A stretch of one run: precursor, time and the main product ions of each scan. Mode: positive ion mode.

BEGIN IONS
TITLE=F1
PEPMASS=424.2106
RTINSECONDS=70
152.0376 6
170.0474 7
188.0596 6
198.0435 98
199.0454 8
216.0539 100
217.0574 9
234.0638 39
311.1275 26
329.1371 7
END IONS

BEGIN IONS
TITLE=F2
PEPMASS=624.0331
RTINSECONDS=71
477.9879 6
540.0037 15
558.0150 5
622.0283 100
END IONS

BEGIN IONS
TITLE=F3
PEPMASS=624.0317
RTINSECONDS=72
477.9881 6
540.0050 13
558.0161 5
622.0286 100
END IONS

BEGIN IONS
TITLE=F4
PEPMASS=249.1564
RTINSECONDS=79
110.0723 9
115.9612 8
133.9720 12
136.0734 100
136.0986 7
136.1328 8
137.0770 15
151.0796 7
153.1020 7
154.0867 8
END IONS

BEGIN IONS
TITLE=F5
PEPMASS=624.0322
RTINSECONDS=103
475.9914 4
477.9868 6
540.0052 13
558.0143 4
622.0289 100
END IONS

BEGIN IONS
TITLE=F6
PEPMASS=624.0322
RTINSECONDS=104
477.9875 7
540.0052 12
558.0142 4
622.0289 100
END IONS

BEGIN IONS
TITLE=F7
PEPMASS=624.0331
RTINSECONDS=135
477.9883 6
540.0045 14
558.0157 4
622.0283 100
END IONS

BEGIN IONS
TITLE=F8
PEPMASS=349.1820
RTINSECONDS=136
116.0725 13
138.0683 11
158.0905 11
173.1267 12
175.1178 11
190.0519 15
208.0662 14
237.1056 12
269.1645 13
349.1811 100
END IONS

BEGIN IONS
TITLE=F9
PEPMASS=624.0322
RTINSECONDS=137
477.9881 5
540.0057 13
558.0140 4
622.0290 100
END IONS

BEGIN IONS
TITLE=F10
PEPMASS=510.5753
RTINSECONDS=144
110.0703 67
136.0739 100
175.1161 57
201.0832 27
209.0995 36
266.1201 32
304.1558 29
337.1922 26
417.2378 32
488.2734 56
END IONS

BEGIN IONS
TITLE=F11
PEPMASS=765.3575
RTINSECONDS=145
110.0703 64
175.1159 36
181.1052 29
209.0995 39
337.1924 43
365.1859 41
408.2271 28
436.2222 35
651.7940 31
765.3583 100
END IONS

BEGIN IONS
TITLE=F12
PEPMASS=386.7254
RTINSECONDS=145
129.0622 67
129.0997 42
130.0841 76
147.1108 100
157.1306 55
185.1253 85
197.1224 42
240.0929 47
258.1056 39
260.1915 38
END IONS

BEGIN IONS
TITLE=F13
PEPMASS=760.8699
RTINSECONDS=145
110.0697 100
175.1170 39
181.1037 41
337.1920 31
342.1219 60
365.1887 45
408.2223 41
413.1584 47
488.2759 26
612.3152 32
END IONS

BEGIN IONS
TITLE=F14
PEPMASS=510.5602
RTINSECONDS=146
110.0665 75
136.0697 100
175.1113 48
201.0779 30
209.0933 30
266.1125 36
269.1104 21
337.1824 25
417.2252 22
488.2577 41
END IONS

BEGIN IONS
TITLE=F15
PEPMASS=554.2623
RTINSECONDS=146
129.0966 16
136.0697 29
143.0756 20
157.1264 100
185.1200 80
193.0881 18
256.1536 25
258.1325 18
336.1024 27
407.1374 22
END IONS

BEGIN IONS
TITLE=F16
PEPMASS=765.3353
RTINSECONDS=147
110.0656 100
181.0979 54
209.0935 47
266.1130 40
337.1832 67
342.1114 42
365.1776 54
413.1496 46
436.2107 53
765.3346 92
END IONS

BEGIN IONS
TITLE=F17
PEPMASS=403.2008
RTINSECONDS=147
101.0690 37
110.0680 68
120.0756 54
129.0974 100
136.0673 38
158.0861 47
172.0643 54
175.1101 59
199.0989 38
255.1351 62
END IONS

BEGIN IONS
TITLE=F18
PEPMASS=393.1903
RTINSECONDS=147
110.0682 9
114.0858 8
129.0969 11
130.0850 9
136.0708 21
147.1045 8
159.0693 11
235.1147 12
242.1510 13
393.1917 100
END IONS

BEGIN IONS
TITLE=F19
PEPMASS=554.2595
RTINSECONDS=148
115.0807 19
129.0966 30
136.0698 30
143.0753 17
157.1254 100
185.1191 66
256.1517 24
279.0846 18
336.1019 27
407.1367 18
END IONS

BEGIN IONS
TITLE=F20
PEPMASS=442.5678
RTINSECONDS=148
129.0960 100
143.0381 42
143.1108 43
169.0894 70
175.1091 98
185.0467 71
230.0652 57
230.1362 37
298.1245 42
439.2397 36
END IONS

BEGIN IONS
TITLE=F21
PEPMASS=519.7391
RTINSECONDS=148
120.0745 41
129.0602 35
129.0969 100
141.0589 71
142.0614 30
198.0775 65
201.1143 33
216.0837 29
269.1202 29
276.1559 52
END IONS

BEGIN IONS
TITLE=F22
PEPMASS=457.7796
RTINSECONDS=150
129.1000 100
140.0684 72
143.1162 46
147.1116 64
171.1108 52
212.0991 53
228.1299 55
260.1909 77
299.2004 38
382.2013 39
END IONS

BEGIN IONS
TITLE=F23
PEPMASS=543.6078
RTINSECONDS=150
129.1014 100
130.0839 82
136.0730 62
143.1172 88
145.0567 60
147.1128 56
155.0803 59
199.1785 56
226.1513 99
286.1326 78
END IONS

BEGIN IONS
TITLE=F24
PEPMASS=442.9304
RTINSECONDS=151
129.1042 18
147.1142 19
189.0890 32
215.1410 15
217.0841 62
248.1629 34
330.1688 28
344.1962 100
345.1992 18
441.2497 41
END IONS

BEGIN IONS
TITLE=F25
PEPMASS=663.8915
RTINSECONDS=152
129.1038 68
130.0882 17
147.1150 28
182.1307 15
200.1401 17
230.1536 21
248.1622 72
330.1668 18
510.2562 15
663.8920 100
END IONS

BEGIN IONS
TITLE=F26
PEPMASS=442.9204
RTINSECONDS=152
129.1006 30
130.0850 19
181.1314 19
189.0844 45
197.1242 22
217.0789 70
248.1569 40
330.1612 24
344.1877 100
441.2397 36
END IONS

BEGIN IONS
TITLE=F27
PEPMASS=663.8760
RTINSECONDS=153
129.0994 74
130.0827 22
169.0946 20
169.1316 23
197.1276 21
200.1337 22
215.1346 27
224.0975 21
248.1568 68
663.8712 100
END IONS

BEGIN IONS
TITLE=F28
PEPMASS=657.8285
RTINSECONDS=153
167.0795 23
212.0999 100
214.1154 43
280.1607 25
325.1815 41
348.1840 26
379.2263 23
534.7967 20
645.3461 88
646.3480 32
END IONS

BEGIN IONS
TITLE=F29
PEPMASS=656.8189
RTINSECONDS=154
129.0983 40
184.0995 22
212.0958 100
214.1082 21
261.1462 30
323.1700 22
325.1752 43
348.1749 26
645.3312 77
646.3392 27
END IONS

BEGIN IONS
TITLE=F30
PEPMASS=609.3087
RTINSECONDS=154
120.0783 52
129.0965 73
136.0709 100
185.1204 32
187.1004 37
193.0903 58
201.1174 41
244.1569 35
279.0886 43
336.1078 34
END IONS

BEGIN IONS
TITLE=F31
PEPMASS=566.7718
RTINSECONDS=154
129.0982 100
130.0816 25
147.1078 40
197.1212 28
201.0797 24
213.0798 39
215.1316 62
226.1110 37
260.1878 23
262.1314 29
END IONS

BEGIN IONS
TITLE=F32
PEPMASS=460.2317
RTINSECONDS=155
120.0765 74
129.0979 100
141.0621 32
155.0758 40
173.0854 61
186.1177 46
201.0802 25
260.1873 28
283.1660 43
414.2523 47
END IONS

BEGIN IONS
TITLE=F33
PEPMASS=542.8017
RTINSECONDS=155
141.0970 25
169.0915 66
171.1062 30
175.1130 35
199.1000 22
199.1732 100
227.1666 47
268.1567 38
270.1337 24
490.2473 23
END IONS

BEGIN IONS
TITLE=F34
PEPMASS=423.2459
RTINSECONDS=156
117.0630 24
129.0985 36
130.0826 29
145.0565 19
147.1082 46
173.1232 98
185.1225 22
201.1172 100
260.1882 31
272.1518 76
END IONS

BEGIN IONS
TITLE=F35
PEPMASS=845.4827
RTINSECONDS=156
244.1218 6
313.1392 10
331.1509 5
331.2238 10
402.2576 14
426.2205 6
497.2545 6
568.2889 5
586.3012 8
845.4810 100
END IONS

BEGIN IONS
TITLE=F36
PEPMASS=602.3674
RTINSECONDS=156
127.0829 49
155.0771 58
169.1274 45
197.1226 33
198.0807 37
248.1527 75
330.1562 32
413.1895 44
492.2774 100
492.7797 42
END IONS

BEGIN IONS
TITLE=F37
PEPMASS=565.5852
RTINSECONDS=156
110.0680 21
120.0769 23
129.0989 100
132.0760 22
159.0863 40
170.0549 47
175.1114 27
213.0791 38
226.1130 22
355.1625 21
END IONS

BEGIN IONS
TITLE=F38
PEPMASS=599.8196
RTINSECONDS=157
127.0834 70
155.0770 73
169.1278 58
197.1228 46
198.0808 48
248.1520 100
330.1542 63
413.1877 64
492.2755 95
492.7784 61
END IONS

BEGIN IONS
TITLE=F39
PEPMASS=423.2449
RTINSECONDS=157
120.0785 40
129.0984 78
145.0571 34
147.1084 36
157.1279 29
173.1235 85
185.1243 32
201.1167 100
260.1887 45
272.1519 62
END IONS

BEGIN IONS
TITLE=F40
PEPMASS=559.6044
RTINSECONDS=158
120.0773 100
121.0801 16
129.0981 42
226.1099 18
226.1493 45
240.1278 14
249.1150 19
277.1076 17
311.1346 13
315.1540 28
END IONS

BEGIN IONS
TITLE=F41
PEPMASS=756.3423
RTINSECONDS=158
110.0683 100
129.0626 65
136.0742 62
221.0928 47
229.1062 50
258.0969 67
627.3468 46
707.3287 43
742.3475 64
756.3401 60
END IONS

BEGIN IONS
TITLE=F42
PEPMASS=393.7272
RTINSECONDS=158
130.0816 25
147.1079 48
157.1300 48
200.1362 20
201.1157 100
228.1253 27
229.1119 42
260.1888 22
270.1732 19
343.1461 20
END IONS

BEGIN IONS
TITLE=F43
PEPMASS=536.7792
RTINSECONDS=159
129.1000 81
147.1110 46
159.0865 77
169.1302 38
197.1239 42
199.1036 65
227.0994 100
413.1768 63
462.2430 46
487.2461 77
END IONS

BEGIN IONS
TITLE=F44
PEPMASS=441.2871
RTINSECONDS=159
129.1004 20
136.0740 43
147.1118 31
186.1207 31
214.1135 22
233.1234 25
244.1616 100
245.1655 20
299.2012 36
414.2255 36
END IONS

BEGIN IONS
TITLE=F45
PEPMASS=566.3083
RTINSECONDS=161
129.0992 12
130.0836 10
147.1115 15
156.0098 100
196.1424 14
197.1261 24
201.1198 14
214.1516 14
260.1936 11
285.0173 78
END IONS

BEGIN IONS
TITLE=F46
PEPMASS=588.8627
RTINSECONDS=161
130.0847 27
147.1102 39
156.0093 41
169.1310 100
197.1257 49
285.0164 61
306.9982 85
325.1826 46
539.3310 52
539.8322 28
END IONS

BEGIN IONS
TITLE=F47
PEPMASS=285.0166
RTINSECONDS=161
92.0489 15
108.0437 100
109.0455 8
130.0152 14
156.0098 79
157.0120 5
END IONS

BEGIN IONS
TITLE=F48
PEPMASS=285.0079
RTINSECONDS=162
92.0456 15
108.0400 100
109.0423 5
130.0109 13
156.0040 76
157.0069 5
END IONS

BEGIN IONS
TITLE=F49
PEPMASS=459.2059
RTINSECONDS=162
110.0664 97
120.0753 62
136.0690 100
147.1054 24
166.0531 27
192.0928 21
207.1134 22
235.1066 51
237.1120 59
257.1271 25
END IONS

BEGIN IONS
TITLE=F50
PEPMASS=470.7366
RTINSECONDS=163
120.0750 100
121.0774 9
129.0955 13
147.1073 11
171.1044 11
181.0871 9
207.1024 11
233.1536 20
248.1482 19
446.2378 20
END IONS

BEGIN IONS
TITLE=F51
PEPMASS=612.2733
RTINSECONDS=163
110.0663 27
120.0750 36
136.0695 21
147.1049 18
166.0524 20
192.0940 16
235.1064 30
237.1120 100
265.1055 21
329.1403 42
END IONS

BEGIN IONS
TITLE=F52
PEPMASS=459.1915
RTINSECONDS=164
110.0631 81
120.0717 41
130.0760 20
136.0647 100
147.1020 27
192.0851 20
235.0995 57
237.1045 46
257.1179 24
400.1280 21
END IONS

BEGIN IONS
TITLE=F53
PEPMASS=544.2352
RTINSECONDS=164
120.0719 53
147.1011 24
158.0836 27
175.0719 24
203.1014 69
248.1402 47
267.0949 100
295.0854 26
428.2157 24
446.2246 57
END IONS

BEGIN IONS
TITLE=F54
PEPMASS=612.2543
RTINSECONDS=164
110.0630 41
120.0710 27
136.0648 20
166.0472 18
235.0990 33
237.1039 100
238.1069 16
255.0986 17
265.0975 30
329.1311 70
END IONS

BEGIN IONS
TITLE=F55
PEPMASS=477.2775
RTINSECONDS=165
147.1050 19
155.0730 52
199.1691 87
218.1376 18
227.1618 52
284.1075 100
285.1083 17
331.2127 16
397.1836 35
468.2152 16
END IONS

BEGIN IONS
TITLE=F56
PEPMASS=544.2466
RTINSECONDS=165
120.0750 52
129.0970 34
156.0023 66
158.0890 48
203.1051 100
231.0986 35
248.1449 53
267.0993 68
313.1410 40
446.2355 38
END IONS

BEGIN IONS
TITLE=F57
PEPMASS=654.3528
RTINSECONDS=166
129.0937 31
147.1044 39
158.0913 33
203.1091 43
260.1826 35
325.1730 31
341.1384 34
521.2766 30
539.3022 100
539.8096 33
END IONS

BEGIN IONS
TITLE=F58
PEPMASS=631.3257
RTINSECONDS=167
147.1084 31
157.1280 100
159.0713 50
185.1227 47
201.1177 22
218.1434 29
230.1059 30
313.1542 35
321.1180 21
341.1447 31
END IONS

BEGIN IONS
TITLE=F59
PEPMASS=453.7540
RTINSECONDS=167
136.0709 100
141.0629 32
147.1088 36
159.0723 29
199.1749 46
201.1168 37
207.1061 32
227.1689 34
235.1015 28
260.1897 51
END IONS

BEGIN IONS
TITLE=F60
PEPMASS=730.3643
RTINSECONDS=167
141.0983 63
169.0923 100
183.1441 41
200.0991 45
211.1386 50
240.1277 85
282.1727 47
297.1481 51
396.2097 40
730.3640 41
END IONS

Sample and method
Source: Homo sapiens
Mass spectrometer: maXis
Study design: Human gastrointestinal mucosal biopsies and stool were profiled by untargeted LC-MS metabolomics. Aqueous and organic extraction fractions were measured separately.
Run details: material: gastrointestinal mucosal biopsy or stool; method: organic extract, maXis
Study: Human dataset
